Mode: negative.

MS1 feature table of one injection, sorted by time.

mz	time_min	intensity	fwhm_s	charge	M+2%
114.934	15.94	2.4e1	5	-	-
374.720	15.94	1.5e1	4	-	-
901.701	15.94	1.0e1	3	-	-
627.427	15.95	1.8e1	5	-	-
1001.307	15.95	1.1e1	3	-	-
290.782	15.95	7.5e0	3	-	-
306.756	15.97	1.6e1	8	-	-
113.929	16.00	4.0e1	10	-	-
216.854	16.00	3.6e1	5	-	-
485.290	16.00	3.1e1	7	-	-
684.501	16.00	1.8e1	6	-	-
169.878	16.00	1.3e1	3	-	-
805.638	16.01	2.9e1	4	-	-
197.813	16.01	2.8e1	3	-	-
184.871	16.01	2.3e1	3	-	-
102.936	16.01	1.8e1	9	-	-
208.832	16.02	1.4e1	5	-	-
234.824	16.03	4.1e1	5	-	-
325.189	16.03	3.5e1	16	-	-
160.845	16.03	1.6e1	3	-	-
144.925	16.05	3.9e1	13	-	-
409.281	16.05	3.5e1	3	-	-
707.468	16.05	1.5e1	6	-	-
135.898	16.05	1.2e1	4	-	-
725.455	16.06	2.8e1	5	-	-
176.863	16.06	1.1e1	6	-	-
341.728	16.06	9.1e0	8	-	-
167.875	16.06	8.1e0	5	-	-
263.170	16.07	2.6e1	6	-	-
184.865	16.07	2.6e1	7	-	-
222.844	16.07	1.6e1	10	-	-
160.850	16.07	1.5e1	3	-	-
217.857	16.07	1.3e1	11	-	-
521.329	16.08	1.8e1	4	-	-
169.875	16.08	1.4e1	3	-	-
425.373	16.08	1.6e1	3	-	-
374.716	16.08	1.1e1	4	-	-
125.928	16.09	3.4e1	5	-	-
197.863	16.09	1.7e1	4	-	-
805.643	16.10	2.1e1	4	-	-
468.336	16.10	1.5e1	6	-	-
197.811	16.11	2.4e1	4	-	-
164.839	16.11	1.2e1	7	-	-
433.339	16.12	1.2e1	4	-	-
109.936	16.12	8.3e0	6	-	-
583.386	16.12	8.1e0	5	-	-
274.794	16.13	1.8e1	6	-	-
338.764	16.13	1.0e1	4	-	-
182.989	16.13	7.1e0	4	-	-
189.863	16.13	5.1e0	7	-	-
283.798	16.13	9.1e0	4	-	-
141.929	16.14	1.1e1	3	-	-
808.372	16.14	8.1e0	4	-	-
807.629	16.15	1.6e1	4	-	-
118.904	16.15	1.3e1	5	-	-
214.855	16.15	8.1e0	5	-	-
655.509	16.16	4.0e1	6	-	-
201.864	16.16	3.2e1	9	-	-
125.932	16.16	2.7e1	3	-	-
481.332	16.16	2.0e1	2	-	-
263.171	16.17	2.1e1	5	-	-
208.827	16.17	1.3e1	4	-	-
499.365	16.17	1.0e1	7	-	-
308.758	16.18	1.8e1	8	-	-
433.347	16.18	1.5e1	3	-	-
697.512	16.18	1.4e1	4	-	-
201.857	16.19	3.7e1	5	-	-
218.831	16.19	2.5e1	2	-	-
162.848	16.19	1.5e1	4	-	-
234.823	16.20	3.9e1	8	-	-
713.189	16.20	2.4e1	5	-	-
714.181	16.20	1.5e1	5	-	-
283.789	16.20	1.3e1	4	-	-
482.338	16.21	2.0e1	3	-	-
494.112	16.21	1.1e1	5	-	-
903.694	16.22	1.3e1	5	-	-
744.500	16.23	6.1e0	3	-	-
606.202	16.23	6.1e0	4	-	-
811.190	16.23	5.1e0	8	-	-
485.293	16.24	2.5e1	3	-	-
234.825	16.24	4.1e1	5	-	-
184.869	16.24	3.0e1	4	-	-
236.817	16.24	2.0e1	6	-	-
790.223	16.24	5.9e0	7	-	-
627.432	16.25	1.8e1	5	-	-
707.473	16.25	1.8e1	7	-	-
505.211	16.25	1.3e1	4	-	-
299.783	16.25	1.0e1	3	-	-
739.456	16.25	6.6e0	5	-	-
125.930	16.26	3.1e1	11	-	-
120.898	16.26	6.1e0	5	-	-
145.927	16.27	1.2e1	4	-	-
759.621	16.27	1.1e1	5	-	-
485.287	16.28	2.6e1	4	-	-
293.183	16.29	3.1e1	8	-	-
216.855	16.29	1.9e1	6	-	-
118.927	16.29	1.7e1	3	-	-
308.756	16.29	1.7e1	9	-	-
1001.280	16.30	1.4e1	7	-	-
406.275	16.30	3.4e1	3	-	-
465.353	16.30	1.9e1	3	-	-
102.930	16.30	1.1e1	3	-	-
695.563	16.30	1.0e1	3	-	-
713.186	16.31	3.0e1	10	-	-
925.239	16.31	2.9e1	24	-	-
195.818	16.31	2.5e1	4	-	-
184.865	16.31	2.4e1	8	-	-
160.845	16.31	2.2e1	11	-	-
123.903	16.31	1.1e1	4	-	-
613.428	16.31	1.0e1	7	-	-
459.348	16.31	8.1e0	7	-	-
766.453	16.31	6.1e0	3	-	-
453.345	16.32	2.7e1	3	-	-
118.901	16.32	1.4e1	4	-	-
451.345	16.33	2.8e1	5	-	-
341.723	16.33	6.6e0	4	-	-
773.494	16.34	7.1e0	4	-	-
218.828	16.35	3.0e1	10	-	-
853.402	16.35	6.1e0	5	-	-
805.620	16.35	3.4e1	4	-	-
218.826	16.35	2.2e1	4	-	-
102.940	16.35	2.1e1	7	-	-
807.660	16.35	1.0e1	4	-	-
454.332	16.35	9.1e0	5	-	-
485.289	16.36	3.9e1	14	-	-
264.169	16.36	8.1e0	6	-	-
926.248	16.37	1.4e1	5	-	-
656.488	16.37	1.1e1	6	-	-
637.139	16.37	1.1e1	9	-	-
113.926	16.39	3.9e1	3	-	-
574.442	16.39	3.0e1	3	-	-
118.905	16.39	1.2e1	3	-	-
482.347	16.39	8.1e0	7	-	-
197.812	16.40	3.2e1	17	-	-
451.331	16.40	2.7e1	5	-	-
263.173	16.41	2.6e1	6	-	-
164.840	16.41	9.1e0	10	-	-
123.906	16.41	7.1e0	4	-	-
197.857	16.42	9.1e0	5	-	-
845.632	16.43	1.4e1	3	-	-
135.900	16.43	1.4e1	10	-	-
483.357	16.43	6.1e0	3	-	-
1001.286	16.44	1.1e1	7	-	-
846.649	16.44	8.1e0	6	-	-
113.930	16.45	3.6e1	4	-	-
574.450	16.45	3.4e1	10	-	-
162.840	16.45	3.3e1	6	-	-
902.689	16.46	2.8e1	14	-	-
755.516	16.46	1.5e1	6	-	-
714.503	16.46	9.1e0	4	-	-
741.204	16.47	6.1e0	5	-	-
135.895	16.48	1.4e1	5	-	-
136.891	16.49	3.5e1	5	-	-
184.866	16.49	2.2e1	18	-	-
160.846	16.49	2.2e1	14	-	-
218.828	16.49	1.8e1	3	-	-
123.903	16.49	9.1e0	5	-	-
519.376	16.49	6.1e0	6	-	-
521.355	16.49	5.7e0	5	-	-
299.786	16.49	5.1e0	4	-	-
293.183	16.50	3.1e1	16	-	-
465.346	16.50	2.4e1	7	-	-
481.335	16.50	1.9e1	2	-	-
747.394	16.50	1.2e1	4	-	-
888.698	16.50	1.0e1	6	-	-
223.834	16.50	7.1e0	3	-	-
693.545	16.50	7.1e0	4	-	-
195.812	16.51	2.9e1	6	-	-
325.185	16.51	2.8e1	4	-	-
162.844	16.51	2.6e1	4	-	-
145.926	16.51	1.1e1	4	-	-
132.871	16.51	8.2e0	4	-	-
406.281	16.52	3.9e1	7	-	-
467.327	16.52	2.6e1	8	-	-
132.902	16.52	9.2e0	5	-	-
846.639	16.52	7.1e0	4	-	-
509.351	16.52	2.2e1	5	-	-
219.829	16.52	1.1e1	3	-	-
1002.278	16.52	9.1e0	10	-	-
518.976	16.52	6.3e0	2	-	-
714.186	16.53	1.9e1	5	-	-
425.103	16.53	6.1e0	4	-	-
684.523	16.54	3.0e1	13	-	-
614.472	16.54	1.8e1	5	-	-
632.221	16.54	8.1e0	6	-	-
120.997	16.55	2.6e1	4	-	-
655.538	16.55	8.2e0	4	-	-
423.340	16.56	1.6e1	6	-	-
132.875	16.56	1.1e1	4	-	-
611.431	16.56	1.1e1	5	-	-
183.861	16.56	9.1e0	3	-	-
164.840	16.56	9.1e0	6	-	-
339.205	16.56	9.1e0	5	-	-
142.943	16.57	9.1e0	3	-	-
613.467	16.57	3.8e1	5	-	-
162.840	16.57	2.0e1	6	-	-
144.926	16.58	3.6e1	10	-	-
903.693	16.59	2.0e1	5	-	-
123.908	16.59	8.1e0	3	-	-
727.493	16.60	1.3e1	3	-	-
